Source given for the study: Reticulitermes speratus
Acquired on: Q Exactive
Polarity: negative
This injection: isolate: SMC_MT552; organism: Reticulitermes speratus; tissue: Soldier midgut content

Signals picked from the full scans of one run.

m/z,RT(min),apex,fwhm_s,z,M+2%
299.9603,13.20,1.3e4,20,-,-
489.8282,13.23,2.1e4,74,-,-
490.8080,13.23,2.0e4,97,-,-
284.9501,13.23,1.4e4,18,-,-
511.8182,13.23,1.3e4,29,-,-
348.9139,13.23,1.3e4,57,-,-
446.8311,13.25,1.3e4,13,-,-
327.9556,13.25,1.3e4,10,-,-
547.1535,13.28,1.4e4,14,-,-
530.8671,13.28,1.4e4,44,-,-
306.9188,13.28,1.4e4,19,-,-
236.9998,13.28,1.3e4,39,-,-
417.8543,13.31,1.8e4,39,-,-
434.8927,13.31,1.6e4,18,-,-
318.8916,13.31,1.4e4,61,-,-
379.8775,13.34,2.0e4,100,-,-
468.8170,13.34,1.6e4,56,-,-
475.8100,13.34,1.5e4,17,-,-
494.8204,13.34,1.4e4,11,-,-
434.8717,13.37,2.0e4,28,-,-
469.8304,13.37,1.6e4,27,-,-
405.8646,13.37,1.5e4,8,-,-
523.8491,13.37,1.4e4,26,-,-
246.9262,13.37,1.3e4,33,-,-
298.9640,13.39,1.7e4,11,-,-
426.8371,13.39,1.6e4,31,-,-
307.8903,13.41,2.5e4,15,-,-
305.9177,13.41,1.8e4,38,-,-
351.8676,13.41,1.7e4,24,-,-
592.8365,13.41,1.6e4,27,-,-
280.9260,13.41,1.6e4,115,-,-
384.8840,13.41,1.5e4,38,-,-
257.9934,13.41,1.5e4,20,-,-
257.9594,13.44,3.1e4,32,-,-
325.8623,13.44,1.5e4,67,-,-
312.9126,13.47,3.1e4,32,-,-
453.8580,13.47,1.9e4,75,-,-
283.9293,13.47,1.6e4,17,-,-
416.8790,13.47,1.6e4,10,-,-
295.0437,13.47,1.4e4,38,-,-
550.7981,13.50,2.3e4,223,-,-
366.8866,13.50,1.7e4,51,-,-
276.9952,13.50,1.4e4,17,-,-
408.8437,13.50,1.3e4,22,-,-
465.3063,13.53,2.4e4,18,-,-
537.8187,13.53,1.6e4,23,-,-
244.9853,13.53,1.4e4,23,-,-
396.9092,13.56,1.4e4,14,-,-
472.9044,13.56,1.4e4,15,-,-
473.8387,13.56,1.4e4,31,-,-
357.0611,13.56,1.4e4,51,-,-
353.8550,13.56,1.4e4,35,-,-
330.8991,13.58,2.1e4,167,-,-
350.9128,13.58,2.1e4,96,-,-
252.9966,13.58,1.9e4,124,-,-
536.8043,13.58,1.8e4,33,-,-
226.9611,13.58,1.5e4,54,-,-
337.9524,13.58,1.5e4,31,-,-
540.3304,13.61,3.8e4,16,-,-
634.3337,13.61,3.4e4,13,-,-
488.8077,13.61,2.8e4,15,-,-
334.8641,13.61,2.0e4,48,-,-
566.7731,13.61,1.7e4,7,-,-
312.8557,13.61,1.4e4,18,-,-
427.8573,13.65,2.6e4,86,-,-
445.8316,13.65,1.9e4,50,-,-
533.8056,13.65,1.8e4,8,-,-
459.8041,13.65,1.7e4,10,-,-
374.8955,13.65,1.6e4,23,-,-
453.8211,13.67,2.3e4,95,-,-
381.8589,13.67,1.8e4,38,-,-
387.8929,13.67,1.7e4,100,-,-
289.8856,13.70,3.5e4,170,-,-
660.7093,13.70,2.8e4,21,-,-
521.8451,13.70,2.1e4,28,-,-
304.9582,13.70,1.3e4,31,-,-
230.9556,13.72,2.7e4,129,-,-
252.9164,13.72,1.6e4,83,-,-
368.8889,13.72,1.5e4,35,-,-
410.8120,13.72,1.4e4,34,-,-
316.8964,13.75,2.1e4,16,-,-
457.1193,13.75,1.7e4,106,-,-
703.2615,13.75,1.5e4,12,-,-
369.9221,13.75,1.5e4,9,-,-
546.8400,13.75,1.4e4,15,-,-
480.9895,13.78,1.8e4,65,-,-
520.7765,13.78,1.7e4,38,-,-
486.7881,13.78,1.6e4,48,-,-
344.9789,13.78,1.6e4,52,-,-
488.8783,13.78,1.5e4,22,-,-
315.0501,13.78,1.5e4,96,-,-
343.0452,13.78,1.5e4,42,-,-
408.8939,13.78,1.5e4,21,-,-
382.8849,13.78,1.4e4,16,-,-
376.8911,13.80,2.0e4,80,-,-
379.8663,13.80,1.5e4,52,-,-
351.9050,13.80,1.4e4,8,-,-
371.8497,13.83,2.2e4,83,-,-
426.9083,13.83,1.9e4,62,-,-
475.8088,13.83,1.8e4,19,-,-
313.9682,13.83,1.4e4,17,-,-
236.9290,13.86,2.7e4,8,-,-
299.9606,13.86,1.8e4,41,-,-
535.8057,13.86,1.6e4,15,-,-
566.7715,13.86,1.6e4,31,-,-
444.8883,13.86,1.5e4,10,-,-
418.8449,13.86,1.4e4,60,-,-
270.9005,13.86,1.4e4,60,-,-
409.9558,13.86,1.3e4,21,-,-
421.8417,13.89,2.0e4,41,-,-
411.8822,13.89,1.4e4,10,-,-
377.8677,13.89,1.3e4,18,-,-
508.8749,13.92,2.1e4,98,-,-
430.8851,13.92,1.5e4,32,-,-
330.8866,13.92,1.4e4,45,-,-
351.8685,13.92,1.3e4,10,-,-
523.7737,13.94,1.5e4,22,-,-
446.9056,13.97,1.8e4,16,-,-
492.8551,13.97,1.4e4,24,-,-
434.8717,13.97,1.4e4,30,-,-
408.8430,13.97,1.4e4,15,-,-
297.1529,14.00,1.7e4,132,-,-
457.8343,14.00,1.7e4,24,-,-
529.8015,14.00,1.5e4,36,-,-
338.9163,14.02,2.1e4,54,-,-
455.7870,14.02,1.8e4,20,-,-
356.9222,14.05,1.8e4,41,-,-
346.9246,14.05,1.7e4,18,-,-
226.9271,14.05,1.4e4,49,-,-
349.9446,14.05,1.3e4,45,-,-
530.8667,14.08,1.6e4,9,-,-
384.8843,14.08,1.5e4,45,-,-
256.9368,14.08,1.4e4,52,-,-
480.1700,14.08,1.3e4,23,-,-
264.8732,14.08,1.3e4,13,-,-
280.9166,14.08,1.3e4,59,-,-
340.8594,14.11,2.4e4,15,-,-
311.8518,14.11,1.9e4,106,-,-
261.8512,14.11,1.6e4,17,-,-
254.9265,14.11,1.6e4,29,-,-
414.9119,14.11,1.5e4,22,-,-
246.9262,14.11,1.4e4,16,-,-
348.9139,14.11,1.3e4,20,-,-
301.9341,14.11,1.3e4,38,-,-
594.2623,14.15,2.2e4,7,-,-
459.3327,14.15,1.6e4,36,-,-
267.8481,14.15,1.4e4,40,-,-
437.8137,14.18,3.1e4,12,-,-
385.8340,14.18,2.8e4,46,-,-
518.8309,14.18,2.2e4,60,-,-
348.8697,14.18,1.5e4,19,-,-
417.8545,14.18,1.4e4,16,-,-
400.9086,14.18,1.4e4,18,-,-
325.8621,14.18,1.3e4,13,-,-
492.8050,14.21,2.3e4,179,-,-
321.9042,14.21,2.2e4,28,-,-
405.8636,14.21,2.1e4,26,-,-
534.8051,14.21,1.8e4,22,-,-
535.8050,14.21,1.5e4,11,-,-
294.8851,14.21,1.4e4,52,-,-
290.0100,14.21,1.4e4,15,-,-
501.8582,14.24,2.2e4,88,-,-
521.8449,14.24,1.7e4,35,-,-
340.8545,14.24,1.6e4,57,-,-
363.9040,14.24,1.5e4,70,-,-
346.8729,14.24,1.5e4,16,-,-
326.8519,14.24,1.3e4,18,-,-
296.9477,14.27,1.6e4,68,-,-
374.8462,14.30,1.9e4,80,-,-
469.8307,14.30,1.7e4,46,-,-
379.8771,14.30,1.4e4,15,-,-
445.8312,14.33,2.0e4,37,-,-
302.9428,14.35,1.9e4,49,-,-
468.8170,14.35,1.8e4,13,-,-
348.8436,14.35,1.5e4,27,-,-
250.9077,14.35,1.3e4,16,-,-
257.9594,14.37,2.6e4,39,-,-
348.9398,14.37,1.9e4,107,-,-
342.8968,14.37,1.9e4,208,-,-
277.1445,14.37,1.8e4,55,-,-
530.8662,14.37,1.6e4,31,-,-
453.8577,14.37,1.6e4,8,-,-
241.8823,14.40,1.8e4,33,-,-
366.8866,14.40,1.6e4,18,-,-
523.8501,14.40,1.4e4,26,-,-
443.8644,14.40,1.4e4,15,-,-
329.8660,14.42,1.9e4,88,-,-
523.7736,14.42,1.6e4,24,-,-
430.8853,14.42,1.5e4,26,-,-
308.9067,14.42,1.5e4,13,-,-
498.7836,14.46,2.3e4,9,-,-
321.8886,14.46,2.0e4,27,-,-
546.8377,14.46,1.5e4,13,-,-
336.8799,14.46,1.4e4,40,-,-
476.8475,14.46,1.3e4,39,-,-
586.8187,14.49,1.6e4,22,-,-
344.9789,14.49,1.6e4,26,-,-
254.9394,14.52,2.3e4,78,-,-
396.8905,14.52,2.2e4,47,-,-
358.8193,14.52,1.4e4,15,-,-
280.9081,14.52,1.3e4,35,-,-
660.7093,14.55,2.6e4,15,-,-
634.3335,14.55,1.9e4,11,-,-
539.8218,14.55,1.4e4,19,-,-
318.8915,14.55,1.3e4,20,-,-
295.9158,14.55,1.3e4,70,-,-
380.8999,14.59,2.1e4,75,-,-
250.9074,14.59,1.3e4,33,-,-
284.9502,14.59,1.3e4,16,-,-
489.8281,14.62,2.4e4,24,-,-
434.8932,14.62,1.8e4,72,-,-
490.8080,14.62,1.8e4,73,-,-
387.8925,14.62,1.4e4,9,-,-
488.8791,14.64,1.8e4,16,-,-
468.8170,14.67,1.4e4,10,-,-
295.0435,14.67,1.3e4,16,-,-
338.8746,14.70,1.6e4,33,-,-
243.8796,14.70,1.5e4,14,-,-
261.8510,14.70,1.5e4,33,-,-
301.9342,14.70,1.5e4,29,-,-
401.8818,14.70,1.4e4,15,-,-
342.1174,14.73,2.3e4,58,-,-
340.9165,14.73,1.7e4,10,-,-
221.8420,14.73,1.7e4,38,-,-
547.1546,14.73,1.7e4,18,-,-
396.9091,14.73,1.4e4,31,-,-
534.8043,14.73,1.4e4,14,-,-
381.8589,14.73,1.4e4,16,-,-
508.8743,14.79,1.5e4,36,-,-
384.8844,14.79,1.5e4,11,-,-
592.8358,14.81,1.7e4,19,-,-
523.8494,14.81,1.7e4,44,-,-
375.8777,14.85,2.6e4,60,-,-
414.8774,14.85,2.0e4,55,-,-
379.1372,14.85,1.6e4,23,-,-
254.9264,14.85,1.6e4,99,-,-
492.8541,14.85,1.6e4,23,-,-
353.8957,14.88,2.8e4,105,-,-
572.7896,14.88,2.0e4,34,-,-
309.9210,14.88,1.8e4,75,-,-
337.9523,14.88,1.7e4,131,-,-
418.8450,14.88,1.5e4,13,-,-
453.8575,14.91,1.9e4,105,-,-
351.8672,14.91,1.4e4,17,-,-
495.8434,14.91,1.3e4,18,-,-
521.8444,14.94,2.6e4,25,-,-
267.8481,14.94,1.5e4,48,-,-
260.9833,14.94,1.3e4,13,-,-
356.9224,14.97,1.5e4,57,-,-
408.8603,15.00,1.8e4,70,-,-
594.2632,15.00,1.5e4,7,-,-
397.3066,15.02,2.2e4,13,-,-
533.8067,15.02,2.2e4,61,-,-
343.1242,15.02,1.7e4,56,-,-
466.8166,15.02,1.6e4,25,-,-
284.9503,15.02,1.5e4,19,-,-
318.8915,15.02,1.4e4,21,-,-
379.8662,15.05,2.2e4,86,-,-
312.8556,15.05,1.4e4,28,-,-
417.8549,15.05,1.3e4,42,-,-
366.9042,15.07,3.8e4,12,-,-
660.7087,15.07,2.2e4,31,-,-
425.8631,15.07,2.0e4,70,-,-
453.8211,15.07,2.0e4,46,-,-
353.8555,15.07,2.0e4,44,-,-
434.8933,15.07,1.8e4,23,-,-
520.7773,15.07,1.6e4,22,-,-
309.9574,15.07,1.4e4,12,-,-
566.7720,15.10,1.9e4,34,-,-
439.8145,15.10,1.6e4,43,-,-
346.8733,15.10,1.4e4,16,-,-
652.2187,15.13,2.7e4,11,-,-
718.4301,15.13,2.7e4,40,-,-
642.2633,15.13,2.5e4,11,-,-
450.8443,15.13,2.4e4,87,-,-
486.7878,15.13,1.8e4,56,-,-
257.9131,15.13,1.7e4,52,-,-
382.8850,15.13,1.4e4,84,-,-
604.2643,15.17,3.3e4,8,-,-
668.2629,15.17,2.9e4,9,-,-
323.9099,15.17,1.5e4,100,-,-
387.8928,15.17,1.3e4,63,-,-
410.8118,15.21,1.6e4,55,-,-
323.0285,15.23,1.7e4,40,-,-
384.8841,15.23,1.6e4,15,-,-
374.8457,15.23,1.6e4,9,-,-
414.9119,15.23,1.6e4,34,-,-
434.1648,15.23,1.4e4,25,-,-
300.9020,15.26,1.4e4,48,-,-
334.8641,15.26,1.4e4,41,-,-
327.9553,15.29,1.8e4,219,-,-
256.9368,15.29,1.7e4,30,-,-
400.8575,15.29,1.3e4,25,-,-
351.9051,15.29,1.3e4,19,-,-
343.0451,15.31,1.5e4,41,-,-
343.8930,15.31,1.4e4,73,-,-
547.1542,15.33,1.8e4,16,-,-
445.8318,15.33,1.7e4,55,-,-
374.8958,15.33,1.6e4,22,-,-
444.9103,15.33,1.5e4,43,-,-
402.9388,15.33,1.3e4,8,-,-
523.7738,15.35,1.5e4,19,-,-
546.8395,15.35,1.4e4,23,-,-
313.2385,15.35,1.3e4,24,-,-
556.8149,15.38,1.9e4,11,-,-
511.8177,15.38,1.5e4,14,-,-
573.7888,15.38,1.4e4,13,-,-
298.9643,15.38,1.3e4,49,-,-
430.8853,15.42,1.5e4,21,-,-
315.0499,15.42,1.3e4,39,-,-
630.3778,15.44,2.7e4,40,-,-
380.8998,15.44,2.1e4,27,-,-
381.8585,15.44,1.5e4,11,-,-
488.8783,15.47,1.5e4,18,-,-
585.8204,15.47,1.5e4,25,-,-
416.8793,15.47,1.4e4,22,-,-
660.7094,15.49,1.4e4,15,-,-
376.8911,15.53,1.7e4,45,-,-
260.9832,15.53,1.5e4,43,-,-
542.8216,15.53,1.4e4,29,-,-
277.8767,15.53,1.3e4,10,-,-
350.9130,15.56,1.8e4,24,-,-
518.8316,15.56,1.7e4,27,-,-
280.9085,15.56,1.3e4,18,-,-
236.9291,15.59,2.7e4,43,-,-
277.1445,15.59,1.6e4,20,-,-
440.7918,15.59,1.6e4,50,-,-
472.9047,15.59,1.5e4,25,-,-
495.8432,15.59,1.5e4,14,-,-
783.4316,15.59,1.4e4,7,-,-
453.8833,15.59,1.4e4,15,-,-
459.8377,15.61,2.1e4,55,-,-
412.8649,15.61,2.0e4,230,-,-
662.4039,15.61,1.6e4,28,-,-
410.9349,15.61,1.4e4,20,-,-
404.9180,15.64,2.5e4,76,-,-
538.8027,15.64,1.6e4,23,-,-
296.9475,15.64,1.6e4,49,-,-
248.8999,15.64,1.5e4,133,-,-
306.9091,15.64,1.4e4,66,-,-
351.9046,15.64,1.4e4,10,-,-
300.0053,15.66,1.4e4,18,-,-
443.8648,15.69,1.6e4,8,-,-
340.8542,15.72,1.9e4,31,-,-
469.8302,15.72,1.8e4,11,-,-
530.8654,15.72,1.6e4,15,-,-
414.9116,15.72,1.4e4,26,-,-
427.8573,15.74,2.2e4,65,-,-
466.8163,15.74,1.5e4,14,-,-
435.8936,15.74,1.5e4,25,-,-
304.9582,15.74,1.5e4,38,-,-
316.8750,15.74,1.4e4,14,-,-
348.8433,15.74,1.3e4,14,-,-
317.8482,15.74,1.3e4,18,-,-
349.8671,15.77,3.1e4,31,-,-
459.8047,15.77,1.9e4,58,-,-
476.8483,15.77,1.8e4,23,-,-
295.9158,15.77,1.4e4,18,-,-
344.9786,15.77,1.3e4,26,-,-
586.8194,15.77,1.3e4,11,-,-
523.7738,15.77,1.3e4,9,-,-
660.7093,15.80,2.6e4,9,-,-
346.9244,15.80,1.6e4,23,-,-
792.8987,15.80,1.4e4,29,-,-
475.8491,15.84,2.5e4,113,-,-
342.8246,15.84,1.6e4,39,-,-
400.8572,15.84,1.4e4,39,-,-
442.8823,15.84,1.3e4,49,-,-
459.8748,15.88,2.3e4,118,-,-
401.8821,15.88,1.4e4,36,-,-
469.7801,15.90,2.2e4,50,-,-
486.7882,15.90,1.8e4,47,-,-
366.9052,15.92,2.2e4,47,-,-
416.8798,15.92,1.9e4,75,-,-
351.8678,15.92,1.4e4,32,-,-
308.9069,15.92,1.3e4,44,-,-
311.8516,15.95,1.7e4,28,-,-
529.8010,15.95,1.4e4,11,-,-
599.3200,15.98,2.1e4,9,-,-
337.9164,15.98,1.5e4,11,-,-
268.9724,15.98,1.4e4,64,-,-
585.8190,15.98,1.3e4,9,-,-
566.7725,16.05,2.1e4,36,-,-
488.8785,16.05,1.5e4,13,-,-
380.8999,16.08,2.1e4,196,-,-
371.8497,16.08,1.8e4,55,-,-
343.0450,16.08,1.6e4,19,-,-
592.8366,16.08,1.6e4,31,-,-
342.8543,16.08,1.5e4,31,-,-
446.8319,16.08,1.4e4,48,-,-
277.8767,16.08,1.3e4,24,-,-
457.1191,16.08,1.3e4,81,-,-
334.8637,16.11,3.7e4,7,-,-
498.7838,16.11,3.1e4,19,-,-
340.8541,16.11,2.2e4,10,-,-
556.7953,16.11,2.0e4,10,-,-
536.8045,16.11,1.9e4,89,-,-
385.8335,16.11,1.9e4,28,-,-
490.8081,16.11,1.8e4,33,-,-
608.8117,16.11,1.6e4,8,-,-
